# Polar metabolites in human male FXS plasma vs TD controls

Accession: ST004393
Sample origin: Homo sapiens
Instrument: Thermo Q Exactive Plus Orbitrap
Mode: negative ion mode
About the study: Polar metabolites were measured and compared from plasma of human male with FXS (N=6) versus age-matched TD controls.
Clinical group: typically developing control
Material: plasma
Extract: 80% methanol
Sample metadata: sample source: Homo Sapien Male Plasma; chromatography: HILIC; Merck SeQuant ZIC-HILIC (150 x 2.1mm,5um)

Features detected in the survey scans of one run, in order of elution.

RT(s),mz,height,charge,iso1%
492,203.056,1.0e5,-,-
492,123.019,9.5e4,-,-
492,321.024,8.8e4,-,-
492,298.972,8.2e4,-,-
493,438.115,6.7e4,-,-
494,261.008,5.9e5,-,-
494,94.982,2.2e5,-,-
494,249.022,1.5e5,-,-
494,96.008,1.2e5,-,-
494,311.110,1.2e5,-,-
494,157.086,1.0e5,-,-
494,139.039,7.4e4,-,-
495,125.003,2.5e5,-,-
495,147.029,1.6e5,-,-
495,94.984,1.4e5,-,-
495,145.013,1.3e5,-,-
495,146.024,1.1e5,-,-
495,299.969,1.1e5,-,-
495,94.991,1.1e5,-,-
495,273.008,1.1e5,-,-
495,89.036,9.4e4,-,-
495,136.039,9.1e4,-,-
495,123.991,8.8e4,-,-
495,145.042,8.8e4,-,-
495,188.103,8.6e4,-,-
495,162.077,8.3e4,-,-
495,384.045,8.2e4,-,-
495,148.062,7.3e4,-,-
495,259.057,1.0e5,-,-
495,299.097,7.2e4,-,-
497,375.950,8.0e5,1,15
497,113.034,6.8e5,-,-
497,297.973,6.5e5,-,-
497,158.008,4.5e5,-,-
497,78.965,4.3e5,-,-
497,237.049,3.9e5,-,-
497,290.088,2.9e5,-,-
497,362.064,1.6e5,-,-
497,173.056,9.7e4,-,-
497,127.039,8.8e4,-,-
497,154.086,7.6e4,-,-
497,456.984,7.5e4,-,-
497,78.973,6.7e4,-,-
497,453.928,2.2e5,1,30
497,405.100,6.8e4,-,-
498,190.035,4.2e5,-,-
498,114.018,4.1e5,-,-
498,200.056,2.5e5,-,-
498,146.045,1.8e5,-,-
498,210.931,1.5e5,-,-
498,305.012,1.3e5,-,-
498,257.078,1.2e5,-,-
498,190.017,1.2e5,-,-
498,137.986,9.0e4,-,-
498,138.055,8.4e4,-,-
498,404.105,6.7e4,-,-
498,377.086,3.2e5,1,14
498,473.163,1.7e5,1,18
498,272.078,1.2e5,-,-
498,267.072,1.0e5,-,-
499,75.007,7.3e5,-,-
499,152.001,6.8e5,-,-
499,91.029,6.0e5,-,-
499,171.077,5.7e5,-,-
499,122.975,5.4e5,-,-
499,191.019,4.4e5,-,-
499,139.006,3.1e5,-,-
499,216.064,3.0e5,-,-
499,160.051,2.3e5,-,-
499,162.066,2.3e5,-,-
499,197.056,2.3e5,-,-
499,133.040,2.3e5,-,-
499,187.062,2.1e5,-,-
499,144.056,2.0e5,-,-
499,212.056,1.9e5,-,-
499,191.056,1.7e5,-,-
499,164.046,1.6e5,-,-
499,155.045,1.6e5,-,-
499,236.056,1.5e5,-,-
499,108.055,1.5e5,-,-
499,138.066,1.5e5,-,-
499,266.089,1.5e5,-,-
499,193.035,1.5e5,-,-
499,174.066,1.3e5,-,-
499,253.083,1.3e5,-,-
499,212.094,1.3e5,-,-
499,103.998,1.2e5,-,-
499,208.028,1.2e5,-,-
499,395.131,1.2e5,-,-
499,96.055,1.1e5,-,-
499,497.083,1.0e5,-,-
499,199.062,9.4e4,-,-
499,89.013,9.2e4,-,-
499,329.125,9.2e4,-,-
499,136.990,8.6e4,-,-
499,319.104,8.6e4,-,-
499,164.082,8.4e4,-,-
499,100.984,7.6e4,-,-
499,449.000,7.5e4,-,-
499,236.077,6.9e4,-,-
499,377.002,6.8e4,-,-
499,243.033,6.8e4,-,-
499,235.072,6.7e4,-,-
500,343.995,6.9e5,1,13
500,467.010,4.9e5,1,22
500,243.018,1.4e5,-,-
500,484.880,1.4e5,1,20
500,371.022,1.3e5,-,-
500,567.088,1.2e5,-,-
500,336.899,1.1e5,-,-
500,231.062,8.1e4,-,-
500,261.109,7.1e4,-,-
500,466.870,7.0e4,-,-
501,135.944,6.2e5,-,-
501,188.056,6.2e5,-,-
501,170.996,5.2e5,-,-
501,339.200,5.0e5,1,21
501,297.153,4.8e5,1,21
501,194.905,3.6e5,-,-
501,232.028,3.2e5,-,-
501,342.998,2.5e5,-,-
501,137.939,2.3e5,-,-
501,475.100,2.2e5,-,-
501,254.067,2.0e5,-,-
501,293.045,1.4e5,-,-
501,431.001,1.3e5,-,-
501,74.992,1.2e5,-,-
501,248.080,1.1e5,-,-
501,157.061,9.2e4,-,-
501,107.029,7.9e4,-,-
501,242.997,7.4e4,-,-
501,499.150,6.9e4,-,-
501,277.184,6.8e4,-,-
501,271.094,6.7e4,-,-
501,305.099,3.2e5,-,-
501,265.148,2.8e5,-,-
501,454.045,1.2e5,1,32
501,250.039,9.0e4,-,-
502,80.964,5.9e5,-,-
502,447.038,2.5e5,-,-
502,291.120,1.3e5,-,-
504,133.051,4.7e5,-,-
504,147.067,3.4e5,-,-
504,99.019,3.2e5,-,-
504,172.062,2.9e5,-,-
504,545.105,2.9e5,1,26
504,210.078,1.7e5,-,-
504,111.055,1.6e5,-,-
504,166.061,1.2e5,-,-
504,165.077,7.2e4,-,-
504,429.027,1.0e5,-,-
504,603.261,8.6e4,-,-
505,290.927,2.0e5,-,-
505,228.089,1.9e5,-,-
505,196.062,1.5e5,-,-
505,166.050,7.5e4,-,-
505,617.276,1.1e5,-,-
505,271.058,6.9e4,-,-
507,462.068,2.6e5,-,-
507,671.147,1.5e5,-,-
508,291.057,4.3e5,-,-
508,164.938,3.6e5,-,-
508,171.498,1.8e5,-,-
508,328.998,3.7e5,-,-
508,291.052,2.4e5,-,-
508,674.043,2.4e5,-,-
508,352.015,2.0e5,-,-
509,291.244,5.3e5,-,-
509,487.062,3.4e5,-,-
510,332.038,4.3e5,-,-
510,660.571,4.3e5,-,-
510,289.068,4.2e5,-,-
510,229.083,1.8e5,-,-
510,682.050,9.7e4,-,-
511,72.771,6.9e5,-,-
511,73.230,5.0e5,-,-
511,332.028,4.9e5,-,-
511,973.128,3.9e5,-,-
511,283.025,3.8e5,-,-
511,989.606,3.4e5,-,-
511,187.072,3.3e5,-,-
511,212.959,2.9e5,-,-
511,285.041,2.9e5,-,-
511,165.514,2.7e5,-,-
511,248.097,2.0e5,-,-
511,80.120,1.9e5,-,-
511,385.991,1.6e5,-,-
511,678.042,1.6e5,-,-
511,329.532,5.9e5,-,-
511,337.021,5.7e5,-,-
511,513.023,3.6e5,-,-
511,256.014,3.3e5,-,-
511,272.033,3.3e5,-,-
511,369.010,3.1e5,-,-
511,667.058,2.9e5,-,-
511,239.035,1.4e5,-,-
512,254.993,6.8e5,-,-
512,157.097,6.3e5,-,-
512,256.001,6.2e5,-,-
512,82.258,6.1e5,-,-
512,496.046,5.7e5,2,45
512,369.061,5.5e5,-,-
512,228.990,5.3e5,-,-
512,244.001,5.2e5,-,-
512,156.523,5.0e5,-,-
512,133.050,5.0e5,-,-
512,123.042,4.8e5,-,-
512,269.009,4.6e5,-,-
512,621.122,4.3e5,-,-
512,168.006,4.1e5,-,-
512,73.342,3.4e5,-,-
512,257.021,2.3e5,-,-
512,216.990,2.1e5,-,-
512,701.008,1.9e5,-,-
512,240.042,1.8e5,-,-
512,233.077,1.6e5,-,-
512,487.563,1.3e5,-,-
512,681.051,4.5e5,-,-
512,652.081,3.4e5,-,-
512,301.035,2.6e5,-,-
512,267.030,1.4e5,-,-
512,226.974,1.2e5,-,-
514,200.995,7.8e5,-,-
514,157.021,6.9e5,-,-
514,291.038,3.9e5,-,-
514,291.135,3.7e5,-,-
514,329.069,3.5e5,-,-
514,329.092,2.9e5,-,-
514,143.081,2.8e5,-,-
514,670.058,2.2e5,-,-
514,77.296,2.0e5,-,-
514,291.105,6.3e5,-,-
514,329.057,5.9e5,-,-
514,661.566,3.7e5,-,-
514,316.053,1.9e5,-,-
514,312.024,1.7e5,-,-
514,228.042,1.6e5,-,-
515,145.037,8.2e5,-,-
515,290.924,4.5e5,-,-
515,159.113,4.3e5,-,-
515,505.040,3.6e5,-,-
515,291.115,3.2e5,-,-
515,163.943,3.1e5,-,-
515,126.935,2.4e5,-,-
515,157.024,1.5e5,-,-
515,328.963,1.3e5,-,-
515,71.456,1.2e5,-,-
515,333.039,2.8e5,-,-
515,328.843,2.7e5,-,-
515,646.094,2.0e5,-,-
516,113.023,8.5e5,-,-
516,203.103,4.4e5,-,-
517,622.125,1.6e5,-,-
518,352.015,1.1e5,-,-
518,137.023,9.3e4,-,-
518,351.050,7.3e5,-,-
518,476.084,3.9e5,-,-
519,88.039,7.0e5,-,-
519,291.047,2.3e5,-,-
519,201.087,1.7e5,-,-
519,196.062,1.1e5,-,-
521,133.051,4.2e5,-,-
521,151.062,1.8e5,-,-
521,97.181,1.3e5,-,-
521,135.055,1.3e5,-,-
521,229.083,1.2e5,-,-
521,163.943,6.6e4,-,-
522,131.081,6.9e5,-,-
522,95.009,8.0e4,-,-
523,88.039,6.9e5,-,-
523,82.945,1.4e5,-,-
523,166.018,8.4e4,-,-
524,279.233,9.7e4,-,-
525,130.050,2.3e5,-,-
525,129.037,1.3e5,-,-
525,166.509,1.3e5,-,-
525,90.026,1.2e5,-,-
525,266.089,9.8e4,-,-
525,139.039,8.1e4,-,-
525,429.027,7.2e4,-,-
525,138.019,6.7e4,-,-
525,389.009,8.3e4,-,-
526,174.087,8.4e5,-,-
526,175.994,4.3e5,-,-
526,228.089,1.9e5,-,-
526,150.030,1.4e5,-,-
526,96.968,1.0e5,-,-
526,160.024,7.6e4,-,-
526,138.030,7.3e4,-,-
526,242.104,7.0e4,-,-
527,504.126,2.7e5,-,-
527,315.027,2.5e5,-,-
527,685.031,1.6e5,-,-
527,647.084,7.3e4,-,-
528,356.992,7.6e5,-,-
528,177.992,1.7e5,-,-
528,136.042,1.3e5,-,-
528,78.761,1.1e5,-,-
528,157.086,1.1e5,-,-
528,136.039,8.3e4,-,-
528,120.995,7.3e4,-,-
528,645.079,7.1e5,-,-
528,687.031,1.1e5,-,-
528,291.120,9.5e4,-,-
529,173.957,8.4e4,-,-
529,144.066,7.9e4,-,-
529,154.086,6.7e4,-,-
529,607.133,2.6e5,-,-
529,291.038,1.1e5,-,-
529,291.042,8.3e4,-,-
531,160.061,3.1e5,-,-
531,142.050,2.9e5,-,-
531,176.992,2.4e5,-,-
531,173.008,1.6e5,-,-
531,166.523,1.5e5,-,-
531,357.997,1.2e5,-,-
531,291.052,1.2e5,-,-
531,329.057,1.7e5,-,-
532,148.051,7.2e5,-,-
532,83.024,7.2e5,-,-
532,133.051,5.9e5,-,-
532,172.062,3.4e5,-,-
532,119.024,2.6e5,-,-
532,173.082,2.3e5,-,-
532,133.040,2.1e5,-,-
532,683.035,2.0e5,-,-
532,108.039,1.8e5,-,-
532,646.083,1.6e5,-,-
532,108.055,1.5e5,-,-
532,152.045,1.4e5,-,-
532,164.046,1.3e5,-,-
532,96.008,1.3e5,-,-
532,169.051,1.2e5,-,-
532,191.057,1.2e5,-,-
532,183.067,1.2e5,-,-
532,161.082,1.2e5,-,-
532,243.100,1.1e5,-,-
532,170.046,1.1e5,-,-
532,99.044,9.9e4,-,-
532,89.036,9.9e4,-,-
532,158.035,9.4e4,-,-
532,111.055,8.7e4,-,-
532,252.100,6.9e4,-,-
532,224.023,1.5e5,-,-
532,674.033,1.0e5,1,61
533,291.245,1.8e5,-,-
533,135.030,1.3e5,-,-
533,156.523,1.0e5,-,-
533,109.028,8.2e4,-,-
534,290.100,9.0e4,-,-
534,662.070,7.5e4,-,-
534,256.015,6.6e4,-,-
535,94.992,1.3e5,-,-
535,291.047,1.1e5,-,-
535,352.015,8.9e4,-,-
535,97.180,6.8e4,-,-
535,301.035,7.3e4,-,-
536,347.003,8.1e5,-,-
536,670.058,1.4e5,-,-
536,173.496,1.4e5,-,-
536,343.984,9.7e4,-,-
536,187.072,9.3e4,-,-
536,348.997,2.7e5,-,-
536,678.040,1.5e5,1,45
538,75.007,6.1e5,-,-
538,126.027,1.0e5,-,-
538,140.034,7.3e4,-,-
538,95.012,6.9e4,-,-
538,447.038,1.8e5,1,25
538,261.073,9.7e4,-,-
539,137.023,9.8e4,-,-
539,84.942,8.1e4,-,-
539,252.100,7.8e4,-,-
540,112.039,8.2e5,-,-
540,91.029,7.2e5,-,-
540,121.040,6.4e5,-,-
540,186.078,4.3e5,-,-
540,108.019,3.7e5,-,-
540,107.024,3.4e5,-,-
540,177.077,2.9e5,-,-
540,198.078,2.6e5,-,-
540,213.089,2.5e5,-,-
540,189.077,2.4e5,-,-
540,94.982,1.9e5,-,-
540,212.094,9.9e4,-,-
540,291.120,7.9e4,-,-
540,131.090,6.6e4,-,-
541,505.040,1.4e5,2,35
541,348.105,6.6e4,-,-
542,122.035,7.3e5,-,-
542,122.024,6.7e5,-,-
542,133.051,5.9e5,-,-
542,166.014,5.8e5,-,-
542,184.062,2.3e5,-,-
542,190.017,2.2e5,-,-
542,158.046,2.1e5,-,-
542,340.022,1.2e5,-,-
542,176.046,1.1e5,-,-
542,162.077,7.8e4,-,-
542,182.996,6.9e4,-,-
